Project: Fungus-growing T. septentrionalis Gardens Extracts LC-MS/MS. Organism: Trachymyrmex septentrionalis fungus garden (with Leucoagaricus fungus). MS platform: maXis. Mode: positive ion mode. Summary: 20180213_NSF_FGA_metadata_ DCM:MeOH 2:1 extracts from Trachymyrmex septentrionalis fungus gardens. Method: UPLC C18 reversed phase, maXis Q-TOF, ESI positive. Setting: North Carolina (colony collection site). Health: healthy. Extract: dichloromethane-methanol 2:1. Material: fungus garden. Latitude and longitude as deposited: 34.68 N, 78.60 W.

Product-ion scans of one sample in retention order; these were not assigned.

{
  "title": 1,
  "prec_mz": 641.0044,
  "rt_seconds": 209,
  "mz": [154.8840, 277.1258, 288.9250, 412.2017, 419.1284, 456.0044, 508.8198, 518.0024, 542.0065, 554.5159, 602.0239, 603.0197, 603.2097, 640.9976],
  "I": [5, 5, 4, 5, 8, 4, 6, 9, 4, 6, 100, 7, 5, 15]
}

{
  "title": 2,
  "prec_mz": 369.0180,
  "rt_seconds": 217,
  "mz": [126.0641, 197.0827, 227.1252, 241.0825, 270.9907, 271.9507, 281.1739, 290.1002, 291.9338, 309.9968, 323.2400, 331.9644, 355.9531, 359.2511],
  "I": [52, 63, 57, 57, 75, 52, 60, 56, 76, 52, 59, 73, 100, 63]
}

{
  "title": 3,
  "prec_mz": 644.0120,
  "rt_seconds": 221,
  "mz": [119.0871, 266.8186, 289.9690, 331.2121, 371.9815, 375.1312, 393.9681, 418.9676, 511.0517, 518.0146, 582.0017, 602.0261, 639.9662, 644.0107],
  "I": [15, 10, 11, 12, 11, 15, 10, 12, 10, 10, 30, 71, 18, 100]
}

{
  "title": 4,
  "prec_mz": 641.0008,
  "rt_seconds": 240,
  "mz": [237.1083, 250.9379, 438.6530, 482.9771, 518.0076, 554.5967, 565.1285, 582.0128, 602.0208, 603.0307, 619.9683, 622.0207, 622.0644, 639.3575],
  "I": [7, 7, 7, 7, 10, 8, 7, 17, 100, 10, 7, 7, 12, 10]
}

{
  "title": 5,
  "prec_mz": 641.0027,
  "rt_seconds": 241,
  "mz": [99.9968, 148.0602, 273.1379, 279.0912, 289.9606, 338.0880, 389.1467, 464.8856, 483.3407, 556.9622, 582.0363, 602.0218, 603.0336, 641.0056],
  "I": [13, 8, 8, 8, 8, 14, 12, 8, 8, 8, 10, 100, 17, 32]
}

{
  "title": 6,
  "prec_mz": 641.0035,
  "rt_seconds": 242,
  "mz": [201.0554, 301.0005, 319.9873, 336.6846, 374.2170, 403.1740, 513.0680, 513.3823, 541.1021, 601.9227, 602.0247, 619.9635, 630.9192, 641.0004],
  "I": [15, 15, 13, 14, 13, 13, 11, 10, 14, 11, 100, 10, 15, 33]
}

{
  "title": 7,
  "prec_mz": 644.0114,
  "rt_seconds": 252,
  "mz": [139.1106, 202.0885, 237.9520, 243.1023, 269.0635, 290.9241, 315.9708, 329.9467, 356.2892, 462.6682, 466.8548, 538.0074, 602.0284, 644.0170],
  "I": [13, 16, 15, 28, 13, 14, 16, 17, 13, 16, 14, 14, 100, 52]
}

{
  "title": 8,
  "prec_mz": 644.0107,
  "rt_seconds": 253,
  "mz": [140.0703, 186.9629, 258.9643, 264.1004, 307.9506, 462.1488, 470.1813, 502.1850, 517.9984, 520.0267, 534.9245, 561.9838, 602.0225, 644.0085],
  "I": [14, 13, 20, 15, 12, 13, 16, 18, 18, 18, 13, 18, 100, 64]
}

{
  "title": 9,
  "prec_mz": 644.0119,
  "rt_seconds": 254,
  "mz": [175.1475, 310.8955, 312.2505, 313.1737, 338.0937, 493.0171, 522.0158, 581.9998, 602.0226, 602.0842, 637.9760, 638.9741, 639.9803, 644.0087],
  "I": [13, 10, 9, 10, 12, 9, 12, 10, 100, 15, 12, 10, 11, 36]
}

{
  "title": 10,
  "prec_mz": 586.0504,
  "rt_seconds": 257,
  "mz": [137.0603, 185.0736, 329.2326, 330.8554, 338.1145, 351.9606, 352.9539, 455.9763, 493.1594, 495.1404, 503.2980, 558.0125, 559.0281, 586.0467],
  "I": [20, 15, 15, 17, 16, 18, 16, 22, 15, 18, 13, 100, 14, 48]
}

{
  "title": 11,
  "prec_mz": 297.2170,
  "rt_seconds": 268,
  "mz": [143.0825, 150.1262, 158.0094, 178.1249, 179.0999, 184.8555, 195.1479, 196.1510, 213.0267, 229.0007, 232.9277, 279.2234, 282.1362, 283.0314],
  "I": [9, 7, 11, 13, 7, 7, 100, 39, 7, 6, 10, 8, 7, 10]
}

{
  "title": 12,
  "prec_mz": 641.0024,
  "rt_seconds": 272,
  "mz": [231.0749, 336.9395, 352.0271, 406.4944, 450.2240, 469.3102, 477.9876, 515.7725, 539.9990, 548.7399, 562.0871, 602.0192, 603.0325, 641.0029],
  "I": [11, 13, 12, 12, 14, 10, 18, 12, 12, 11, 12, 100, 33, 24]
}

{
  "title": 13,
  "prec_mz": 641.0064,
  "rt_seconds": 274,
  "mz": [196.9391, 299.1561, 328.9999, 370.1283, 498.0075, 518.0021, 520.9639, 534.1339, 562.0270, 582.6541, 601.5030, 602.0246, 603.0270, 631.0164],
  "I": [9, 9, 17, 11, 10, 16, 9, 11, 13, 10, 9, 100, 19, 13]
}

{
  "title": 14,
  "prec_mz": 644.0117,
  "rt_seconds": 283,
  "mz": [142.9211, 236.0723, 319.0927, 334.9523, 392.0709, 419.0317, 451.9733, 582.0212, 582.1479, 602.0186, 603.0480, 637.9984, 639.9868, 644.0110],
  "I": [14, 17, 13, 17, 13, 14, 12, 20, 12, 83, 21, 15, 19, 100]
}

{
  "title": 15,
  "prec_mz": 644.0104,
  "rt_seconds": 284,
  "mz": [210.0604, 259.1469, 351.9855, 397.1926, 410.9851, 441.7218, 448.7338, 456.0338, 496.0829, 543.0060, 602.0248, 603.0305, 619.9752, 644.0032],
  "I": [15, 11, 17, 13, 12, 11, 11, 12, 11, 11, 100, 14, 12, 56]
}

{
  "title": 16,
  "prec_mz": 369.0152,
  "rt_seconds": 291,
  "mz": [181.1399, 195.9184, 229.9255, 231.8804, 272.9967, 279.9594, 280.9764, 284.2948, 288.9299, 297.9799, 309.9583, 321.0902, 331.2133, 340.0021],
  "I": [60, 71, 71, 100, 60, 80, 90, 66, 73, 88, 69, 62, 65, 90]
}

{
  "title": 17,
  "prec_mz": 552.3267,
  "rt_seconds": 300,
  "mz": [125.0030, 129.0656, 184.0750, 202.0375, 205.1183, 223.0895, 225.0114, 259.1298, 312.1305, 326.1471, 385.0225, 423.2399, 429.7201, 431.2292],
  "I": [16, 12, 100, 10, 13, 13, 12, 12, 11, 11, 17, 17, 11, 11]
}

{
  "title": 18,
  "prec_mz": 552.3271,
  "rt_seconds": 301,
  "mz": [163.0093, 173.1001, 184.0729, 195.0215, 224.1696, 282.0745, 305.0002, 318.1972, 347.0061, 355.2349, 424.2117, 436.2138, 467.1268, 509.1440],
  "I": [10, 8, 100, 8, 8, 8, 11, 9, 14, 8, 7, 7, 8, 8]
}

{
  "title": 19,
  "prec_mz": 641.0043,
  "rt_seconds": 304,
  "mz": [165.0741, 200.9424, 310.9912, 356.9394, 447.4785, 450.9979, 582.0446, 598.8766, 602.0178, 603.0481, 619.9490, 620.9531, 637.9792, 640.9951],
  "I": [12, 12, 11, 12, 14, 12, 11, 11, 100, 12, 13, 13, 12, 44]
}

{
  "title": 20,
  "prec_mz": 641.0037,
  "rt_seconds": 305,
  "mz": [153.0174, 195.1127, 207.1371, 273.0559, 300.9893, 325.2075, 347.9627, 370.9147, 433.1082, 538.0217, 571.1731, 602.0273, 603.0378, 622.0399],
  "I": [16, 17, 15, 21, 25, 21, 18, 17, 18, 16, 16, 100, 15, 31]
}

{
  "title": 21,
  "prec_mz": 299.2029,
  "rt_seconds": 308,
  "mz": [103.0532, 115.0619, 127.0582, 128.0631, 133.0980, 143.0965, 145.1019, 147.1192, 157.1408, 169.0993, 173.1375, 185.1356, 197.1335, 299.1985],
  "I": [14, 11, 12, 12, 13, 18, 100, 34, 12, 14, 12, 12, 24, 32]
}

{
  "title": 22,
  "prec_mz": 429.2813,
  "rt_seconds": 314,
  "mz": [149.1335, 159.1142, 189.0162, 195.1353, 196.8541, 219.0547, 221.1258, 249.0129, 268.0932, 288.8977, 300.2292, 315.2290, 363.1573, 429.2805],
  "I": [14, 13, 10, 10, 9, 14, 11, 10, 8, 12, 9, 8, 9, 100]
}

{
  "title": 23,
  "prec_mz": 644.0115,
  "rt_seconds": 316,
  "mz": [109.1039, 176.1512, 199.0686, 225.1514, 291.0118, 334.9592, 359.1547, 431.2842, 440.1679, 522.9607, 561.9921, 599.1101, 602.0137, 622.2200],
  "I": [51, 36, 34, 35, 36, 30, 30, 28, 28, 30, 32, 29, 100, 29]
}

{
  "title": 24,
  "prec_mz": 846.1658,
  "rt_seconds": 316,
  "mz": [147.0410, 225.1466, 226.1499, 268.0291, 355.0909, 490.9161, 552.6831, 561.1367, 561.7187, 644.0109, 644.1845, 646.0261, 677.0591, 721.0479],
  "I": [11, 18, 5, 6, 7, 5, 5, 9, 7, 100, 6, 7, 6, 5]
}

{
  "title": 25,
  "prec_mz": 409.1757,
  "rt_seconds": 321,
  "mz": [177.1708, 203.0313, 212.8314, 224.1057, 247.1752, 265.0552, 309.0081, 334.9324, 339.2317, 341.2372, 342.2336, 353.1219, 359.1687, 409.1763],
  "I": [12, 6, 12, 10, 16, 8, 7, 8, 9, 14, 7, 10, 11, 100]
}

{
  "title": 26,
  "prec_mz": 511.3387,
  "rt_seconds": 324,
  "mz": [121.0598, 131.0832, 133.0961, 201.1620, 203.1252, 217.1928, 246.9588, 254.2014, 281.1244, 323.0357, 362.7565, 446.8075, 477.2548, 511.3356],
  "I": [14, 14, 18, 13, 17, 12, 12, 12, 12, 18, 11, 11, 16, 100]
}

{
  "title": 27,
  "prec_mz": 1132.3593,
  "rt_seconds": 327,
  "mz": [371.2409, 511.3348, 512.3405, 540.2646, 583.0900, 644.0132, 693.3259, 698.0274, 726.2535, 732.2465, 775.9974, 805.0201, 836.4920, 906.9452],
  "I": [11, 38, 16, 11, 10, 100, 10, 17, 13, 11, 10, 11, 10, 10]
}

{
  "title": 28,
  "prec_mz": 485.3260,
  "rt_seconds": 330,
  "mz": [119.0874, 123.1192, 135.1122, 198.1390, 199.1533, 211.1486, 225.1307, 235.1454, 288.1957, 341.2255, 347.2385, 376.2719, 439.3135, 467.3434],
  "I": [88, 98, 74, 100, 70, 89, 75, 70, 69, 74, 70, 73, 70, 65]
}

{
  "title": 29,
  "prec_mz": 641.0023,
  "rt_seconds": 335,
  "mz": [133.0853, 140.0789, 259.1600, 314.1776, 328.9908, 337.2793, 437.8539, 455.9995, 531.0094, 535.1320, 540.0106, 565.1249, 602.0130, 641.0027],
  "I": [38, 35, 30, 33, 44, 74, 36, 35, 32, 34, 35, 30, 100, 31]
}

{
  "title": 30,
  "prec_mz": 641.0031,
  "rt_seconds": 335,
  "mz": [249.0951, 289.1131, 351.1805, 371.9945, 432.9537, 447.1408, 455.9815, 517.0533, 539.2701, 540.0160, 601.9723, 602.0237, 603.0126, 603.3046],
  "I": [19, 17, 19, 18, 19, 21, 22, 23, 18, 20, 19, 100, 26, 28]
}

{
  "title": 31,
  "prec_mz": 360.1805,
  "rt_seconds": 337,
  "mz": [134.0946, 149.0645, 158.0304, 179.0023, 184.0447, 193.8694, 223.0950, 264.1265, 266.1942, 266.9730, 279.0539],
  "I": [96, 100, 92, 80, 91, 72, 63, 47, 62, 72, 43]
}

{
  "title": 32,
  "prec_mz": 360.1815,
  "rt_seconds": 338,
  "mz": [105.0353, 106.0285, 149.0139, 149.0607, 150.0101, 150.0627, 187.1441, 239.0537],
  "I": [56, 4, 3, 100, 2, 7, 2, 2]
}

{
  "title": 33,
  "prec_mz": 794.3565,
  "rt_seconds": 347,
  "mz": [145.1050, 155.0833, 231.2177, 353.2263, 362.2200, 374.6861, 420.0708, 435.2418, 539.9768, 674.3122, 712.9234, 734.3359, 775.8799, 794.3587],
  "I": [17, 14, 14, 15, 20, 15, 15, 18, 15, 22, 16, 39, 29, 100]
}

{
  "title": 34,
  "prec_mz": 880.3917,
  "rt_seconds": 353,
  "mz": [137.0664, 167.0862, 181.0988, 183.1162, 319.2176, 378.2357, 412.2039, 484.2948, 580.2906, 600.9205, 745.8557, 760.3488, 820.3752, 880.4010],
  "I": [12, 12, 11, 15, 16, 14, 12, 13, 13, 13, 14, 19, 56, 100]
}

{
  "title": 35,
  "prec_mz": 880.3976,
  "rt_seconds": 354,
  "mz": [239.1286, 318.2146, 378.2502, 403.2280, 485.9501, 636.9803, 637.6448, 706.0347, 760.3543, 761.3408, 820.3592, 821.3535, 822.4083, 880.3909],
  "I": [12, 11, 20, 11, 10, 16, 12, 11, 13, 10, 36, 12, 10, 100]
}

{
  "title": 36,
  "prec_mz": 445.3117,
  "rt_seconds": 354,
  "mz": [98.9750, 131.0329, 149.0947, 173.0791, 173.1049, 190.0689, 216.9610, 222.9438, 233.1947, 298.0443, 298.1375, 319.0057, 419.1659, 445.3173],
  "I": [5, 6, 4, 4, 13, 6, 5, 5, 5, 5, 4, 4, 5, 100]
}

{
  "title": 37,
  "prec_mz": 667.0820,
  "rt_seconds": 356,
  "mz": [318.1671, 414.9667, 539.9960, 544.2759, 558.0066, 558.2407, 621.9004, 622.0223, 623.0187, 624.0188],
  "I": [3, 2, 11, 3, 4, 2, 3, 100, 12, 3]
}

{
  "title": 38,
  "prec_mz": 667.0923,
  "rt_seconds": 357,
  "mz": [143.0865, 207.1762, 353.1238, 477.9821, 478.0170, 539.9991, 540.9845, 558.0131, 622.0279, 623.0257, 624.0216],
  "I": [3, 2, 2, 4, 3, 11, 2, 2, 100, 12, 4]
}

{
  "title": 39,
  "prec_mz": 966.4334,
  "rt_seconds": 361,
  "mz": [135.0781, 215.1100, 273.1873, 280.2083, 404.2609, 437.1663, 442.1264, 486.9159, 516.7308, 616.0388, 617.9778, 906.3840, 906.4482, 966.4215],
  "I": [20, 16, 16, 18, 23, 15, 19, 22, 14, 14, 14, 20, 22, 100]
}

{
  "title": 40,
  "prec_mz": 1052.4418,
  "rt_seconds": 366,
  "mz": [164.9148, 175.0480, 239.1007, 325.1789, 358.2103, 373.2101, 431.2841, 575.5075, 729.9389, 752.3746, 873.4207, 892.9864, 1034.0426, 1050.5391],
  "I": [100, 98, 79, 85, 69, 68, 72, 69, 96, 70, 76, 65, 94, 94]
}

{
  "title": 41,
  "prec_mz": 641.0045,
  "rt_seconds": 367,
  "mz": [235.1434, 254.0958, 287.1128, 345.2701, 466.7987, 501.7906, 510.6575, 521.0807, 533.2105, 541.2352, 542.8852, 573.3389, 602.0250, 603.0469],
  "I": [28, 20, 27, 22, 25, 24, 37, 20, 23, 20, 27, 28, 100, 37]
}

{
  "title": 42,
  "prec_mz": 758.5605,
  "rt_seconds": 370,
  "mz": [184.0756, 185.0718, 186.0799, 191.1712, 285.1668, 337.2797, 339.1543, 385.1016, 399.2569, 460.1336, 492.9644, 508.9436, 651.3542, 732.9282],
  "I": [100, 23, 14, 13, 18, 17, 14, 15, 13, 12, 14, 15, 12, 16]
}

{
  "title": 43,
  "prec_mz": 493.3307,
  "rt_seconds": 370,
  "mz": [149.1027, 163.0786, 166.0011, 190.0164, 200.1450, 206.1659, 213.0564, 217.1331, 275.1554, 295.0204, 363.1744, 367.3231, 373.2169, 493.3345],
  "I": [19, 14, 16, 19, 15, 14, 15, 19, 16, 18, 15, 18, 15, 100]
}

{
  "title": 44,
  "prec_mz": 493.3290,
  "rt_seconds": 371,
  "mz": [107.0874, 157.1007, 163.1485, 187.1464, 191.1622, 203.2078, 209.1275, 235.1352, 240.9869, 257.2493, 319.1821, 401.1656, 413.3470, 493.3225],
  "I": [8, 12, 10, 9, 11, 9, 10, 9, 13, 14, 12, 8, 9, 100]
}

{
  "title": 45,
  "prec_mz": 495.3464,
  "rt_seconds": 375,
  "mz": [145.1030, 149.1297, 151.0845, 201.1639, 203.1806, 206.1982, 215.1679, 219.1703, 247.1731, 257.2339, 262.1409, 276.1585, 399.3515, 495.3510],
  "I": [22, 16, 17, 25, 29, 17, 27, 17, 19, 16, 21, 33, 16, 100]
}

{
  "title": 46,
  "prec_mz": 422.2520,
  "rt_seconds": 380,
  "mz": [145.1197, 221.0456, 224.1543, 250.1108, 269.1132, 270.0906, 278.0930, 301.2241, 310.1240, 314.1950, 321.1547, 362.2252, 365.1353, 381.2232],
  "I": [24, 26, 19, 24, 26, 31, 20, 19, 42, 29, 23, 100, 42, 22]
}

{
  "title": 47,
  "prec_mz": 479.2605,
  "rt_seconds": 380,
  "mz": [115.0740, 115.9466, 137.1270, 235.1030, 250.2348, 283.0211, 343.2139, 365.1258, 403.0951, 404.2287, 417.3365, 419.2111, 445.8054, 479.2536],
  "I": [10, 17, 12, 9, 11, 11, 10, 26, 13, 10, 9, 9, 15, 100]
}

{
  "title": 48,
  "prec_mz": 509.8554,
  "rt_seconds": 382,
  "mz": [195.0984, 213.1080, 216.1569, 217.1083, 234.1492, 239.1084, 260.1520, 339.2888, 360.2133, 365.2289, 377.6833, 389.2244, 430.2525, 479.1367],
  "I": [61, 80, 83, 62, 100, 65, 61, 65, 62, 59, 68, 74, 62, 99]
}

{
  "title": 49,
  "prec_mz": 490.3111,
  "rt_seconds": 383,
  "mz": [109.1019, 133.1077, 137.0026, 162.0841, 165.0934, 213.0794, 228.9800, 262.9895, 271.1290, 295.1715, 313.0034, 359.6816, 487.3269, 490.3176],
  "I": [13, 19, 10, 11, 12, 15, 11, 12, 12, 13, 12, 12, 13, 100]
}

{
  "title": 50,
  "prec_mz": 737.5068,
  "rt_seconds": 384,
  "mz": [179.0304, 237.1994, 242.1335, 281.1090, 351.1878, 494.2892, 515.9385, 599.4844, 614.3509, 647.2224, 695.8864, 706.0085, 735.4913, 737.5018],
  "I": [3, 2, 3, 4, 2, 3, 3, 3, 2, 2, 3, 3, 3, 100]
}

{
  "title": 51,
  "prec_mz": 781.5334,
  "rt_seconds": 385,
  "mz": [133.0832, 134.0859, 184.0776, 185.0744, 375.1999, 412.8317, 475.0505, 498.1320, 522.0002, 581.5256, 585.4809, 722.8575, 732.2372, 781.5333],
  "I": [4, 5, 49, 15, 6, 5, 4, 5, 5, 5, 4, 5, 4, 100]
}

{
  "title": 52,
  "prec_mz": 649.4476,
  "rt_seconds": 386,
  "mz": [104.1108, 131.0300, 171.0372, 179.0040, 184.0671, 200.1054, 208.9994, 209.1659, 218.1228, 240.0878, 249.1468, 387.1955, 471.2665, 649.4470],
  "I": [4, 3, 2, 4, 2, 2, 2, 3, 3, 3, 2, 2, 3, 100]
}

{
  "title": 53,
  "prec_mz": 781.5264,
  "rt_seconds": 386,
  "mz": [98.9820, 146.9828, 151.0795, 184.0493, 184.0774, 199.1472, 383.3709, 414.8871, 446.1462, 496.2943, 605.3762, 679.2151, 704.4022, 781.5314],
  "I": [5, 6, 5, 8, 75, 7, 6, 8, 8, 5, 5, 7, 5, 100]
}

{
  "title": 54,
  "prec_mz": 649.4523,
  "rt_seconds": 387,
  "mz": [133.0857, 162.1049, 163.0381, 179.1233, 180.0790, 184.0750, 184.1166, 201.1584, 242.2051, 361.2680, 487.0237, 646.3777, 647.6639, 649.4517],
  "I": [2, 4, 2, 3, 3, 6, 4, 2, 3, 2, 3, 2, 3, 100]
}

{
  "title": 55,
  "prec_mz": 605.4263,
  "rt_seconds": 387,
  "mz": [107.0770, 117.0642, 199.1493, 231.1507, 250.8046, 254.8085, 260.9904, 299.0304, 313.2709, 415.9098, 440.3567, 449.0407, 536.5571, 605.4205],
  "I": [8, 7, 4, 6, 5, 5, 5, 5, 5, 5, 4, 4, 8, 100]
}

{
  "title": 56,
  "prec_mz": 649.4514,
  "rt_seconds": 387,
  "mz": [133.0899, 140.1184, 147.0542, 167.0455, 177.0872, 359.2720, 382.6695, 455.8857, 457.0986, 460.2618, 484.8687, 647.1991, 647.5073, 649.4608],
  "I": [4, 2, 3, 3, 2, 2, 2, 2, 2, 2, 2, 2, 2, 100]
}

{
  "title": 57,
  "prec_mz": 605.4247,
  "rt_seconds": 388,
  "mz": [156.0976, 182.9523, 248.1288, 347.2203, 348.2399, 351.2089, 364.1386, 415.2479, 423.0337, 437.2312, 467.1241, 481.1721, 545.3409, 589.3468],
  "I": [56, 70, 78, 99, 65, 72, 86, 61, 64, 58, 67, 73, 100, 79]
}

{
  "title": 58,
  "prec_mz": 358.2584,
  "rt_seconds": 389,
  "mz": [100.0384, 100.1286, 102.0589, 126.0550, 145.0684, 154.0520, 158.1183, 159.1201, 172.0640, 179.9686, 218.1403, 282.9899, 297.2715, 327.8598],
  "I": [14, 11, 54, 16, 16, 41, 67, 21, 100, 17, 47, 19, 14, 10]
}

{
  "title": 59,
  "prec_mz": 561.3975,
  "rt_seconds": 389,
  "mz": [125.0765, 137.0945, 188.9178, 208.0652, 242.2840, 263.1226, 272.9532, 273.1657, 316.7045, 320.1967, 394.2068, 459.0864, 559.4083, 561.3948],
  "I": [6, 5, 6, 5, 5, 4, 4, 4, 4, 6, 4, 4, 4, 100]
}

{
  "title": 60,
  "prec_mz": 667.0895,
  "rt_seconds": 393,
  "mz": [136.9888, 184.0756, 196.8822, 287.9552, 341.1845, 366.1784, 393.2431, 409.2566, 437.2430, 455.9912, 539.9968, 545.3607, 622.0375, 623.0421],
  "I": [3, 40, 3, 3, 3, 4, 3, 3, 3, 3, 7, 3, 100, 12]
}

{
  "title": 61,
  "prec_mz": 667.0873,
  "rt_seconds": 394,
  "mz": [135.9704, 184.0726, 261.1445, 347.2226, 415.2761, 442.2525, 451.9180, 494.2791, 539.9330, 541.0041, 621.9232, 622.0238, 623.0164, 624.0233],
  "I": [2, 15, 3, 3, 3, 3, 3, 3, 2, 3, 4, 100, 13, 4]
}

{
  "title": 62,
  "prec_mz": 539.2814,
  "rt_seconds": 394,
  "mz": [147.1194, 153.0872, 154.0826, 165.0935, 166.0984, 183.1046, 201.1117, 225.1122, 226.0756, 228.1666, 243.1208, 279.1918, 320.2191, 367.1314],
  "I": [12, 13, 12, 100, 20, 66, 19, 93, 14, 14, 13, 20, 12, 33]
}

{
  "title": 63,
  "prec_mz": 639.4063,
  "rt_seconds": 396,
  "mz": [135.0724, 152.0720, 155.0893, 214.0708, 245.1388, 251.1349, 365.1397, 408.6861, 442.2383, 473.2733, 579.2690, 582.0247, 602.0208, 639.4111],
  "I": [11, 12, 14, 12, 10, 15, 17, 11, 11, 12, 15, 12, 19, 100]
}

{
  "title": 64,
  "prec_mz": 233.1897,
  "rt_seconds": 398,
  "mz": [122.0943, 129.0714, 137.0939, 147.1172, 161.0901, 161.1284, 175.1102, 177.1200, 201.1243, 202.1282, 203.1420, 217.1569, 218.1631, 233.1877],
  "I": [4, 4, 5, 9, 4, 4, 4, 7, 5, 5, 4, 100, 20, 88]
}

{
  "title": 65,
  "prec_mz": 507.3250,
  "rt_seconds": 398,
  "mz": [167.0696, 189.1641, 199.0854, 210.9182, 259.1276, 282.1470, 361.7912, 374.2099, 387.1040, 393.9688, 402.7810, 447.2965, 504.3724, 507.3229],
  "I": [4, 5, 5, 7, 5, 4, 4, 5, 4, 4, 4, 6, 5, 100]
}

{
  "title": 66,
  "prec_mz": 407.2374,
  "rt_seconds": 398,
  "mz": [121.1054, 167.1087, 178.0943, 188.0336, 235.0935, 267.0309, 289.1668, 295.1172, 296.1258, 311.3837, 320.1990, 347.2122, 348.2206, 407.2417],
  "I": [9, 23, 7, 6, 18, 5, 6, 13, 7, 8, 6, 28, 19, 100]
}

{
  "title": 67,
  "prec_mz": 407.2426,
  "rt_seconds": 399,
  "mz": [121.0920, 131.0825, 149.0588, 177.0888, 195.0885, 233.1509, 235.1011, 236.0951, 248.8156, 250.9390, 295.1021, 300.7943, 347.2095, 348.1877],
  "I": [23, 43, 36, 23, 30, 27, 100, 20, 20, 22, 20, 20, 41, 25]
}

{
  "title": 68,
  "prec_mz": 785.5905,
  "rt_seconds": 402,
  "mz": [171.1175, 177.1463, 184.0769, 185.0913, 195.0068, 289.1669, 326.1150, 437.1096, 554.2602, 604.4719, 604.5316, 663.3419, 699.2836, 783.5971],
  "I": [9, 8, 100, 7, 16, 8, 7, 7, 7, 8, 10, 10, 9, 8]
}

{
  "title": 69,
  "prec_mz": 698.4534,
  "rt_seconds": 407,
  "mz": [125.1339, 135.1199, 179.0711, 184.0783, 236.1479, 249.0798, 282.2791, 354.1314, 380.3319, 493.0478, 561.5269, 575.4412, 603.3992, 685.5109],
  "I": [16, 10, 10, 100, 12, 11, 12, 13, 11, 12, 11, 11, 12, 14]
}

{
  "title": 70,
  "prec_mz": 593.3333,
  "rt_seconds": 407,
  "mz": [173.1198, 245.0295, 247.1089, 266.1477, 302.2299, 331.9235, 353.2339, 413.2914, 421.1967, 478.3655, 562.3207, 591.4378, 591.5052, 593.3345],
  "I": [8, 7, 9, 12, 11, 8, 6, 6, 6, 7, 8, 7, 6, 100]
}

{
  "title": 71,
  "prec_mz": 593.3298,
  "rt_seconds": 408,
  "mz": [97.1044, 98.9768, 125.0600, 147.0102, 208.1059, 216.9186, 217.1644, 235.2074, 261.1252, 394.3711, 411.3611, 435.3087, 533.2841, 593.3272],
  "I": [13, 11, 8, 9, 8, 8, 12, 8, 8, 9, 11, 8, 13, 100]
}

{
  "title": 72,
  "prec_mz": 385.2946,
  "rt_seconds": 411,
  "mz": [103.0620, 103.1122, 111.0371, 151.0633, 181.0549, 207.9711, 217.0566, 227.0735, 321.9939, 328.8743, 350.9557, 385.2958],
  "I": [27, 6, 10, 5, 15, 13, 9, 14, 7, 9, 9, 100]
}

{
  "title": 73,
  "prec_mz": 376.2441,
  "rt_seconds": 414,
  "mz": [119.0875, 123.0490, 136.1195, 141.0469, 143.0929, 155.1047, 182.1171, 204.0830, 229.8707, 264.1208, 265.1414, 307.0648, 316.2335, 374.2947],
  "I": [16, 16, 17, 22, 20, 19, 18, 17, 16, 100, 17, 18, 67, 16]
}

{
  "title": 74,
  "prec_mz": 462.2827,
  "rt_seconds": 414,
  "mz": [163.1306, 181.1277, 183.0263, 185.1314, 195.0697, 208.1366, 226.1493, 230.1118, 290.1319, 295.2953, 350.1458, 351.1594, 402.2936, 462.2863],
  "I": [14, 16, 10, 12, 16, 16, 19, 11, 14, 16, 17, 10, 11, 100]
}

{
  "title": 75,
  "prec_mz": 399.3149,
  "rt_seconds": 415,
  "mz": [119.1098, 131.9710, 163.0131, 165.0919, 174.9840, 205.9848, 228.9698, 230.9788, 243.0657, 279.2329, 283.0377, 313.1454, 322.1733, 336.9321],
  "I": [100, 48, 64, 67, 68, 92, 59, 61, 55, 62, 52, 43, 52, 42]
}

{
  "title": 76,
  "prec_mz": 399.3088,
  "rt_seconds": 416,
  "mz": [115.9569, 133.9781, 136.9507, 165.0120, 206.9756, 215.0365, 219.1396, 253.0691, 264.0225, 314.2076, 316.9402, 353.9625, 359.1875, 397.7180],
  "I": [100, 71, 70, 48, 71, 46, 51, 50, 59, 48, 49, 48, 58, 50]
}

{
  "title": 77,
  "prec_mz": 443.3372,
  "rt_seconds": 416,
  "mz": [138.0282, 147.1140, 149.0499, 185.1127, 191.1071, 209.1818, 216.2090, 219.1187, 235.0933, 239.9437, 279.1814, 359.9156, 407.1767, 428.3982],
  "I": [100, 60, 62, 65, 75, 75, 60, 85, 62, 63, 53, 45, 57, 60]
}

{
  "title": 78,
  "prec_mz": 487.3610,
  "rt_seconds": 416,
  "mz": [119.0843, 123.1212, 201.1541, 235.1360, 250.7865, 263.0653, 386.2082, 392.9782, 403.2932, 439.3193, 441.3079, 457.3156, 475.1508, 485.3599],
  "I": [83, 83, 46, 100, 40, 64, 37, 72, 49, 52, 63, 37, 40, 52]
}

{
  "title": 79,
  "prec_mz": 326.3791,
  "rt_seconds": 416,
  "mz": [184.1592, 186.2262, 189.1397, 196.1067, 212.1139, 217.1122, 223.1601, 225.1501, 267.1827, 282.1135, 289.0610, 309.2137, 324.7267, 326.3746],
  "I": [6, 31, 7, 4, 6, 8, 7, 7, 5, 8, 10, 5, 3, 100]
}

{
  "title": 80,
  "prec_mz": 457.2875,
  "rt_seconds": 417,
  "mz": [145.0835, 163.1628, 172.1549, 181.1177, 187.1475, 191.1796, 221.0549, 221.1705, 230.8870, 234.1324, 236.1654, 237.0090, 263.0383, 457.2856],
  "I": [17, 13, 20, 16, 23, 19, 15, 17, 18, 14, 14, 15, 19, 100]
}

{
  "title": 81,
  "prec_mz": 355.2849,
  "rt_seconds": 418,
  "mz": [109.0523, 137.1107, 147.0893, 182.1175, 231.1124, 234.1485, 240.1237, 319.3045, 337.2711, 340.3621, 344.1067, 355.2845],
  "I": [11, 8, 7, 18, 7, 11, 7, 4, 4, 7, 6, 100]
}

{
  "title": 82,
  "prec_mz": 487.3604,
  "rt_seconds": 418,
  "mz": [105.0678, 147.1590, 159.0759, 189.1225, 210.9882, 243.1289, 250.1175, 253.1439, 268.2970, 274.9720, 293.1357, 300.8851, 451.1897, 487.3566],
  "I": [5, 7, 5, 5, 4, 5, 5, 4, 4, 5, 4, 5, 5, 100]
}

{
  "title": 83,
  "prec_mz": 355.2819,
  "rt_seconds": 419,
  "mz": [95.0354, 99.0598, 100.0685, 101.0446, 109.1086, 121.1022, 124.0649, 127.0948, 168.9788, 207.9164, 251.2295, 255.1725, 317.1555, 355.2849],
  "I": [10, 12, 16, 11, 10, 24, 10, 14, 10, 11, 10, 13, 10, 100]
}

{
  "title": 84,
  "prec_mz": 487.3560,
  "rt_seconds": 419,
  "mz": [101.0596, 133.1124, 152.9656, 153.0685, 160.9870, 183.0779, 213.0137, 217.1641, 232.1146, 295.1663, 310.7689, 314.2259, 319.1600, 428.2429],
  "I": [61, 51, 49, 100, 47, 43, 56, 68, 79, 46, 44, 39, 45, 57]
}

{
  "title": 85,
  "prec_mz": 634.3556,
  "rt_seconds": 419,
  "mz": [180.1431, 184.0762, 214.1609, 239.1210, 261.2592, 385.2291, 398.2152, 454.2968, 460.8730, 514.3201, 516.3403, 522.9912, 575.3345, 634.3624],
  "I": [21, 17, 16, 16, 16, 17, 21, 21, 16, 18, 18, 16, 21, 100]
}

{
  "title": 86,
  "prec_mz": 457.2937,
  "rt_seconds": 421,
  "mz": [107.0716, 133.0999, 147.0975, 163.0975, 174.1062, 177.1638, 184.0709, 201.1720, 203.2003, 204.1886, 216.1044, 226.1513, 328.1686, 457.2920],
  "I": [11, 13, 12, 14, 15, 14, 11, 15, 13, 16, 18, 13, 12, 100]
}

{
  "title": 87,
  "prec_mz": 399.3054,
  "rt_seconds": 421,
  "mz": [112.9949, 115.9574, 144.9742, 161.0870, 210.9993, 227.9086, 285.1059, 295.9597, 353.9791, 367.9783, 373.9699, 377.1130, 397.2319, 399.3062],
  "I": [11, 15, 11, 8, 9, 6, 9, 7, 7, 7, 7, 8, 11, 100]
}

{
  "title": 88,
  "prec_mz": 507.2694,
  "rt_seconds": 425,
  "mz": [115.0792, 139.0344, 151.1095, 207.0342, 230.2041, 241.2185, 264.1799, 295.1818, 310.7796, 336.1802, 359.1888, 371.8131, 427.0049, 507.2765],
  "I": [15, 10, 12, 7, 10, 7, 9, 12, 7, 12, 8, 8, 9, 100]
}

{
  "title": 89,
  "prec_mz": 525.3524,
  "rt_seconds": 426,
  "mz": [105.0699, 179.1903, 216.1410, 227.1167, 258.1834, 312.1776, 314.2151, 358.9623, 389.2542, 452.3514, 467.3156, 522.8519, 523.2637, 525.3472],
  "I": [7, 7, 13, 8, 9, 9, 7, 6, 7, 6, 12, 8, 6, 100]
}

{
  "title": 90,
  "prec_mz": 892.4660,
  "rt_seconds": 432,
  "mz": [321.2473, 338.2196, 343.8604, 368.7076, 398.2220, 404.9133, 459.2433, 517.2366, 635.6280, 665.4507, 777.4284, 831.5094, 832.4368, 892.4668],
  "I": [19, 29, 21, 13, 27, 24, 14, 13, 12, 13, 16, 14, 37, 100]
}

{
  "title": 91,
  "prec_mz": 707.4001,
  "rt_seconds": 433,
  "mz": [122.1074, 175.1538, 184.0798, 221.0840, 237.1111, 251.1644, 295.1222, 449.2548, 501.3449, 528.4154, 547.1476, 584.4078, 704.3759, 707.3988],
  "I": [6, 7, 7, 6, 5, 6, 7, 7, 5, 6, 7, 5, 6, 100]
}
